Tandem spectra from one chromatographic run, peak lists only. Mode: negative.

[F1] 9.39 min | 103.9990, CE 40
      M/Z     Abund
===================
  60.0089         6
  72.0092        46
  74.0248       100

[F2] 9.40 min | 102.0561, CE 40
      M/Z     Abund
===================
  73.0296        59
 102.0560       100

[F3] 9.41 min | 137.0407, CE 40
      M/Z     Abund
===================
  74.0241        25
  79.0541        25
  92.0475       100

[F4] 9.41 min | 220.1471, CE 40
      M/Z     Abund
===================
  55.0364         1
  55.0442         1
  55.0470         1
  62.9641         2
  78.9591         2
 116.9286         3
 134.0288         1
 148.0532         6
 205.1237        25
 214.8402         1
 220.1473       100

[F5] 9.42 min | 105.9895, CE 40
      M/Z     Abund
===================
  59.9964       100
  78.9590        15
  81.0338         3
 105.9894        10

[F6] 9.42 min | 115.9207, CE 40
      M/Z     Abund
===================
  56.2290         1
  58.2478         2
  78.4500         2
  82.7138         2
  84.4363         2
  90.5545         2
  99.9259        31
 101.2557         1
 113.2137         2
 115.9208       100

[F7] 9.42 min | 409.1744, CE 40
      M/Z     Abund
===================
  59.9166        28
  73.0409        56
  82.0300        30
  96.0094        60
 106.8996        27
 110.0252        31
 116.0719        61
 117.0672        28
 127.0516       100
 128.0355        48
 166.0618        36
 231.9200        31

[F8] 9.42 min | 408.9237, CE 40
      M/Z     Abund
===================
  52.9949        30
  62.9641        30
  73.0407        71
  96.0093        41
  98.0230        32
 116.0718        71
 123.0079        30
 127.0513       100
 128.0353        33
 149.0994        36
 184.0728        34
 198.9797        31

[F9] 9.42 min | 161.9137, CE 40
      M/Z     Abund
===================
  59.0137         3
  61.9884         1
  71.0501         3
  72.0536         6
  78.9591         9
  98.0333         1
  99.9259         1
 100.0485         5
 115.9207       100
 116.0436         4
 117.0556         2
 118.0593         8
 144.0382        14
 161.9139        17

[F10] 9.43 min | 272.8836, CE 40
      M/Z     Abund
===================
  78.9593         1
  99.9258         3
 116.9286       100
 236.8625         3
 254.8728         3
 272.8838        34

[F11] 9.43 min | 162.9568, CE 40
      M/Z     Abund
===================
  78.9591       100
  80.9748        24
 116.9207         3

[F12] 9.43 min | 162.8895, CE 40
      M/Z     Abund
===================
  78.9591       100
  80.9747        25
 116.9207         2
 162.8935         7

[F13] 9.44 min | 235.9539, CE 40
      M/Z     Abund
===================
  61.9882       100
  73.9433         2
  78.9589         9
  88.0403         6
  99.9257         2
 100.9334         4
 107.9772         2
 115.9207         6
 124.0076         3
 132.0299        16
 191.8481         4
 206.1268         3
 221.1510        21

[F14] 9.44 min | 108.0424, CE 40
      M/Z     Abund
===================
  75.0128        26
  77.0285       100
  83.0531        15
  90.9237        30
  99.9257        59
 108.0433        48

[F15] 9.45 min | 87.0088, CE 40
      M/Z     Abund
===================
  78.9591       100
  87.0089        59

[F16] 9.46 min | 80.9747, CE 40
      M/Z     Abund
===================
  62.9640         7
  78.9591       100
  80.9747        86

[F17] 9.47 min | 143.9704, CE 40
      M/Z     Abund
===================
  75.0822        28
  99.9190        27
  99.9261       100

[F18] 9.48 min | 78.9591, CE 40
      M/Z     Abund
===================
  78.9190         2
  78.9591       100

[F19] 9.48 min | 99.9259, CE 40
      M/Z     Abund
===================
  99.9259       100
 100.0401         3

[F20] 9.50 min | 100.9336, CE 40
      M/Z     Abund
===================
  56.9958        17
  59.0136        22
  73.0295        62
 100.9336       100

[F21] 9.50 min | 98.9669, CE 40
      M/Z     Abund
===================
  54.3179        63
  59.1798        86
  71.0136        94
  73.4464        81
  91.6629        75
  94.3291       100
  96.7400        69

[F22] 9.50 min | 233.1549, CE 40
      M/Z     Abund
===================
  57.9870         2
  59.9670         2
  78.9590         4
  86.9836         2
  88.0405         2
  99.9258         4
 100.9264         4
 100.9336         5
 101.9340         4
 115.9207         9
 116.9209        10
 116.9289         2
 117.9280         2
 154.1753         2
 214.9148        16
 233.1552       100

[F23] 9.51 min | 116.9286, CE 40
      M/Z     Abund
===================
  66.0692         2
  74.0328         4
 100.9260       100
 101.9242         3

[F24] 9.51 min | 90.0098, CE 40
      M/Z     Abund
===================
  63.7043         2
  90.0098       100

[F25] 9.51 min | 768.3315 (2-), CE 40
      M/Z     Abund
===================
 113.0354         8
 116.0724         8
 125.6413         7
 127.0516        37
 128.0351        14
 167.0466         8
 184.0728        12
 263.2395         7
 264.0629        18
 282.0740        15
 304.2407        19
 304.2805        12
 398.1684        18
 472.2411         6
 737.3089        19
 741.8152        11
 750.3224        12
 750.8130        33
 759.3263        53
 759.8286        10
 768.3333       100
1429.4486         8

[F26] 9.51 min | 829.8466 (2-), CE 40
      M/Z     Abund
===================
 127.0512        21
 128.0359         7
 264.0632        13
 420.1505        10
 535.8873         8
 811.8402        14
 820.8505        58
 829.8470       100

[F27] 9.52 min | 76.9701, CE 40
      M/Z     Abund
===================
  59.9672         3
  59.9852         1
  76.9701       100

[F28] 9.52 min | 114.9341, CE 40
      M/Z     Abund
===================
  59.0137         2
  71.0503         2
  79.9179         2
  97.9314        27
 114.9341       100

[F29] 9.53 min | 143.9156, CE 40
      M/Z     Abund
===================
  99.9258       100
 105.9402        24

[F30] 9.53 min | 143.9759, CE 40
      M/Z     Abund
===================
  54.4423        16
  70.1932        17
  70.2344        19
  99.9260       100

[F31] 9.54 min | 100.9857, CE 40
      M/Z     Abund
===================
  59.0136        81
  67.9958        41
  73.0295       100

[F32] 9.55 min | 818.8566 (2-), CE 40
      M/Z     Abund
===================
 113.0355         3
 116.0719         7
 124.0403         4
 127.0514        24
 128.0355        12
 129.1034         4
 141.0667         5
 166.0623         5
 167.0462         6
 184.0728        10
 186.1255         5
 264.0634        11
 274.1199         3
 282.0743         9
 398.1689        12
 778.8365         3
 787.8373        13
 796.8440         5
 800.8448        16
 809.8513       100
 810.3444         8
 818.8567        96

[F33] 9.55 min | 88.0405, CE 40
      M/Z     Abund
===================
  50.7439         3
  60.4194         3
  67.0863         4
  88.0405       100

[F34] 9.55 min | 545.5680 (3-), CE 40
      M/Z     Abund
===================
 127.0514        73
 144.2343        48
 153.7615        46
 191.8847        40
 230.6990        57
 354.1324        57
 414.8034        56
 426.0570        44
 518.8857        71
 533.8946        81
 539.5615        70
 539.8989       100
 733.2208        51
 750.8163        55
1070.0707        55
1107.5587        48

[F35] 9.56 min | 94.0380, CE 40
      M/Z     Abund
===================
  66.0350         4
  76.9701        31
  85.9606         3
  88.9069         3
  94.0381       100

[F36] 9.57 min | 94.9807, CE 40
      M/Z     Abund
===================
  63.0886         1
  68.0549         1
  76.9703         2
  77.9696       100
  78.9590         1

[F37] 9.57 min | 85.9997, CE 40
      M/Z     Abund
===================
  61.9447         4
  73.3982         4
  85.9996       100

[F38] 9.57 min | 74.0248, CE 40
      M/Z     Abund
===================
  65.3357         1
  74.0248       100

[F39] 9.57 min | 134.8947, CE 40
      M/Z     Abund
===================
  75.0089         3
  93.0351         2
  99.9258         4
 134.8948       100

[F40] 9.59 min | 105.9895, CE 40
      M/Z     Abund
===================
  59.9964       100
  60.9365         3
  78.9591         8
 105.9892        10

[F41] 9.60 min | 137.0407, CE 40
      M/Z     Abund
===================
  74.0239        13
  92.0475       100
 104.8774         9
 119.0171        20
 137.0404        33

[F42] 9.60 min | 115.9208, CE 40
      M/Z     Abund
===================
  99.1861         2
  99.9259        36
 115.9208       100

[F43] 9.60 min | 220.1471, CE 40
      M/Z     Abund
===================
  55.0366         1
  55.0390         1
  55.0446         1
  88.9446         1
 148.0530         6
 186.9501         1
 205.1236        28
 220.1478       100

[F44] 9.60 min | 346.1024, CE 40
      M/Z     Abund
===================
  78.9591       100
 157.9772        13
 171.0067        78
 174.8046        14

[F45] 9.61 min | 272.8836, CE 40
      M/Z     Abund
===================
  99.9259         2
 116.9286       100
 236.8621         3
 254.8732         3
 272.8838        32

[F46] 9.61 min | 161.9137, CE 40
      M/Z     Abund
===================
  59.0136         1
  61.9881         2
  99.9255         2
 100.0485         2
 101.0245         3
 102.0277         5
 115.9207       100
 161.9139        15

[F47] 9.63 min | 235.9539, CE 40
      M/Z     Abund
===================
  50.9889         2
  61.9883       100
 100.9339         2
 115.9211         5
 158.8048         2
 196.0704         5
 221.1507        23
 228.8554         4

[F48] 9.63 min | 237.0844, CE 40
      M/Z     Abund
===================
  61.9883       100
  62.9638        11
  80.9746         8
  99.9259         5
 115.9206         9
 116.9295         3
 126.1057         3
 150.1278         3
 159.8945         4
 169.1545         3
 193.1348         9
 218.9181        13

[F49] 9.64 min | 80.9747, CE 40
      M/Z     Abund
===================
  62.9641         6
  78.9591       100
  80.9747        82

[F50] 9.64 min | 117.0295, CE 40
      M/Z     Abund
===================
  73.0296       100
  99.0088         8
  99.9258        35

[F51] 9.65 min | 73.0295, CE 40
      M/Z     Abund
===================
  72.8837         1
  72.9932         1
  73.0295       100

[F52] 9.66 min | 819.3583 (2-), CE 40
      M/Z     Abund
===================
 116.0715         6
 127.0513        32
 128.0357        13
 129.1032         5
 141.0669         5
 166.0620         6
 167.0464         7
 184.0732        13
 185.0569         8
 186.1250         7
 264.0632        16
 282.0744        13
 287.1371         6
 398.1694        12
 711.3191         7
 787.8344         7
 788.3365        10
 800.8493        12
 801.3479        12
 809.8540        54
 810.3517       100
 819.3583        90

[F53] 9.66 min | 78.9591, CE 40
      M/Z     Abund
===================
  51.9062         1
  74.8904         1
  78.9591       100

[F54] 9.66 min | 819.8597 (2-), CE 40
      M/Z     Abund
===================
 113.0350        11
 116.0720        10
 121.9255         8
 127.0512        43
 128.0356        23
 141.0672        11
 145.0623         8
 166.0633        14
 167.0467         9
 173.0938        11
 184.0733        18
 186.1259        11
 229.5828        13
 264.0634        26
 282.0726        17
 398.1711        25
 788.3479        11
 801.3441        21
 801.8488        20
 810.3521        80
 810.8547       100
 819.8599        90

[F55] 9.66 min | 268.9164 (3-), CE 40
      M/Z     Abund
===================
  58.5134         3
  78.9591        27
  94.5718         3
 113.2504         3
 162.8893         4
 164.9051         6
 176.8894         5
 178.8844        49
 179.8924        34
 180.9000        52
 190.0062         3
 192.8979         3
 194.8827         3
 194.9003        16
 196.8952       100
 263.2878         3
 268.9124        13
 417.4851         3
 419.6815         3
 477.0137         3
 605.6446         3
 779.0652         3

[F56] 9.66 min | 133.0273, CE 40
      M/Z     Abund
===================
  89.0373       100
 115.9203        88

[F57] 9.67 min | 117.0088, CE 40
      M/Z     Abund
===================
  73.0295       100
  93.9868         4
  99.0085         7
  99.9258        38

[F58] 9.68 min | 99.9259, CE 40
      M/Z     Abund
===================
  57.6637         3
  60.8126         3
  74.7876         3
  99.9259       100

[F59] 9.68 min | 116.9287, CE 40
      M/Z     Abund
===================
  73.0294        27
  74.0329        88
 100.0122         8
 100.9258       100
 112.1269         7

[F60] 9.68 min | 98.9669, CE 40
      M/Z     Abund
===================
  55.0188       100
  57.0436        17
  71.0141        46

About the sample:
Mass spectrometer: Thermo Q Exactive HF-X Orbitrap
Method: negative ion data-dependent MS/MS
Run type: pooled QC
This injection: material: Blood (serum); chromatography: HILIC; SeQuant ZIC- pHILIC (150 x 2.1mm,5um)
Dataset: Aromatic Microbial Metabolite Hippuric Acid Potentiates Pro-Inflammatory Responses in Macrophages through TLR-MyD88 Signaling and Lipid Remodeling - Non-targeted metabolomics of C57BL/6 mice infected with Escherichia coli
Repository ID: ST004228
